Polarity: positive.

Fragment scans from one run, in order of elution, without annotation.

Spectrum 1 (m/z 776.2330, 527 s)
{223.064, 24.29%},{285.011, 19.06%},{299.062, 34.74%},{300.064, 12.37%},{341.019, 21.62%},{355.070, 100.00%},{356.070, 31.64%},{359.029, 26.32%},{371.102, 24.90%},{429.090, 21.42%}

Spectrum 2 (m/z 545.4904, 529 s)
{97.105, 2.63%},{109.101, 2.67%},{298.350, 3.00%},{494.001, 3.00%},{543.325, 3.00%},{543.441, 4.66%},{545.489, 100.00%}

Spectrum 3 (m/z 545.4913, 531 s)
{141.126, 3.36%},{494.007, 3.59%},{524.486, 2.59%},{543.328, 4.19%},{543.465, 4.09%},{545.491, 100.00%}

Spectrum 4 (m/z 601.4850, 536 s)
{164.986, 27.05%},{179.001, 67.77%},{180.980, 29.86%},{194.998, 27.22%},{197.012, 28.49%},{198.991, 19.89%},{213.005, 22.52%},{229.003, 24.84%},{599.504, 43.41%},{601.487, 100.00%}

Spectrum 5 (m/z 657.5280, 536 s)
{159.116, 4.52%},{173.149, 4.95%},{177.161, 5.32%},{201.165, 5.16%},{349.267, 5.00%},{380.330, 4.52%},{403.297, 21.35%},{404.301, 7.20%},{655.524, 19.30%},{657.527, 100.00%}

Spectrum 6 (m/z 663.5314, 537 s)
{187.036, 18.64%},{463.354, 63.33%},{464.360, 17.74%},{495.263, 13.84%},{551.329, 13.71%},{660.572, 79.88%},{661.461, 7.78%},{661.519, 8.83%},{661.577, 44.85%},{663.530, 100.00%}

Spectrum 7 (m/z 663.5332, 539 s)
{187.037, 14.29%},{380.334, 8.22%},{439.205, 8.92%},{463.355, 74.80%},{464.352, 23.89%},{465.370, 11.82%},{495.267, 18.36%},{660.570, 59.23%},{661.570, 40.21%},{663.531, 100.00%}

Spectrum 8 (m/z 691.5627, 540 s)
{135.116, 4.21%},{161.133, 4.37%},{187.036, 9.39%},{245.158, 4.21%},{253.198, 4.05%},{414.301, 9.64%},{463.353, 62.26%},{464.361, 18.25%},{689.554, 6.18%},{691.563, 100.00%}

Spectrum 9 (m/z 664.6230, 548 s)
{187.036, 29.20%},{252.270, 21.55%},{264.270, 100.00%},{265.273, 14.58%},{282.281, 18.66%},{495.266, 6.85%},{628.603, 6.38%},{648.626, 5.75%},{661.582, 11.12%},{662.585, 25.05%}

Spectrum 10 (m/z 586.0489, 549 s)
{334.237, 13.33%},{352.251, 8.64%},{393.969, 7.11%},{413.974, 5.78%},{475.994, 21.08%},{476.988, 7.17%},{558.018, 100.00%},{559.021, 9.08%},{584.531, 6.92%},{586.048, 35.50%}

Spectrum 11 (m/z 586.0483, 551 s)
{124.008, 5.42%},{292.263, 6.20%},{334.242, 8.04%},{393.973, 7.04%},{455.986, 7.83%},{475.990, 8.31%},{558.016, 100.00%},{559.022, 12.04%},{583.476, 9.99%},{586.046, 24.71%}

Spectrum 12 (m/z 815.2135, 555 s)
{221.083, 32.98%},{239.095, 24.05%},{281.051, 32.35%},{285.010, 16.66%},{299.063, 27.37%},{300.063, 15.92%},{355.071, 100.00%},{356.071, 27.93%},{357.068, 18.53%},{359.029, 17.18%}

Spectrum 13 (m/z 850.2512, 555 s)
{223.064, 17.40%},{281.052, 17.82%},{299.063, 20.68%},{355.070, 100.00%},{356.069, 38.43%},{357.068, 21.15%},{359.029, 17.40%},{371.099, 29.71%},{372.104, 13.75%},{429.092, 21.20%}

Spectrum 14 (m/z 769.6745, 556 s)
{164.986, 8.22%},{179.001, 29.66%},{194.996, 24.23%},{197.011, 13.18%},{198.992, 7.63%},{210.993, 9.59%},{213.006, 14.60%},{229.001, 11.18%},{435.279, 6.30%},{769.675, 100.00%}

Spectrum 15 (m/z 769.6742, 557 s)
{164.987, 9.80%},{179.002, 33.15%},{180.981, 12.78%},{194.997, 25.66%},{197.012, 12.94%},{213.006, 13.72%},{229.004, 10.84%},{263.095, 6.99%},{267.090, 6.86%},{769.674, 100.00%}

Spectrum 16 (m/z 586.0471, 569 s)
{236.236, 64.06%},{250.254, 24.61%},{393.971, 12.61%},{418.250, 30.08%},{474.314, 81.40%},{475.318, 20.70%},{530.375, 26.76%},{558.019, 100.00%},{559.022, 20.28%},{586.047, 39.14%}

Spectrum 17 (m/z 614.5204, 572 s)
{95.087, 5.55%},{135.115, 5.18%},{250.250, 4.67%},{302.175, 5.51%},{303.228, 16.81%},{333.277, 19.51%},{334.277, 8.17%},{355.070, 5.45%},{612.498, 9.44%},{614.520, 100.00%}

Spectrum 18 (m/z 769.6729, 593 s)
{164.989, 11.03%},{179.000, 27.59%},{180.980, 9.76%},{194.997, 13.72%},{197.011, 18.20%},{213.007, 7.60%},{214.987, 7.28%},{229.003, 14.93%},{435.275, 10.55%},{769.673, 100.00%}

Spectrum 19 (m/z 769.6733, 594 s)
{179.002, 25.98%},{180.002, 9.21%},{180.979, 19.38%},{194.995, 25.71%},{197.010, 18.68%},{213.006, 24.76%},{214.986, 12.16%},{229.003, 14.21%},{435.280, 10.24%},{769.673, 100.00%}

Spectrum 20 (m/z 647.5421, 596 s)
{156.990, 6.49%},{171.081, 7.09%},{173.096, 100.00%},{174.100, 14.99%},{236.951, 7.64%},{266.284, 6.40%},{393.313, 38.77%},{394.317, 18.18%},{630.619, 8.74%},{645.510, 7.09%}

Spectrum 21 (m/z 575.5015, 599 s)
{164.920, 13.68%},{312.324, 6.74%},{333.279, 10.60%},{352.248, 6.29%},{573.389, 6.23%},{575.501, 100.00%}
